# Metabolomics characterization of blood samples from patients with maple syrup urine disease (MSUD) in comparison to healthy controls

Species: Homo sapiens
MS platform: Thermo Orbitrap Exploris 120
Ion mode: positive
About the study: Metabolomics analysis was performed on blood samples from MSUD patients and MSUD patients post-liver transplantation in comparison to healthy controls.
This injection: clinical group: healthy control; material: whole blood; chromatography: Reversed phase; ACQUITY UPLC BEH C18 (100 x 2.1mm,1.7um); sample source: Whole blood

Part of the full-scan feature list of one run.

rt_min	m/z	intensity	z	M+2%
0.28	454.8162	3.1e5	-	-
0.28	87.0806	1.5e6	-	-
0.30	87.0806	1.3e6	-	-
0.32	74.0965	1.2e6	-	-
0.33	153.9560	1.2e6	-	-
0.33	213.9226	3.8e5	-	-
0.33	107.9507	2.3e5	-	-
0.33	156.9660	1.9e5	-	-
0.33	485.8118	1.1e5	-	-
0.33	149.9611	1.3e5	-	-
0.34	202.0777	1.6e6	-	-
0.34	87.0806	1.4e6	-	-
0.37	85.5903	2.5e5	-	-
0.37	184.9855	1.1e6	-	-
0.38	94.1037	3.5e5	-	-
0.38	105.0034	1.6e6	-	-
0.38	128.0190	9.0e5	-	-
0.38	71.0728	5.6e5	-	-
0.39	102.6171	2.8e5	-	-
0.39	295.1194	1.4e5	-	-
0.39	305.1481	5.3e5	1	36
0.39	220.9060	1.2e5	-	-
0.39	112.1123	2.8e5	-	-
0.39	204.9284	2.2e5	-	-
0.39	331.0448	1.2e5	-	-
0.40	129.1387	1.0e6	1	-
0.40	249.9256	5.7e5	-	-
0.40	221.9307	3.8e5	-	-
0.40	248.9005	3.2e5	-	-
0.40	265.9032	3.1e5	-	-
0.40	227.9444	1.5e5	-	-
0.40	250.9340	1.3e5	-	-
0.40	247.8926	1.2e5	-	-
0.40	148.0274	6.2e5	-	-
0.40	293.8981	2.2e5	-	-
0.40	333.8780	2.1e5	-	-
0.40	158.0374	1.5e5	-	-
0.40	252.9343	1.3e5	-	-
0.41	161.0121	4.7e5	-	-
0.41	168.0505	4.5e5	-	-
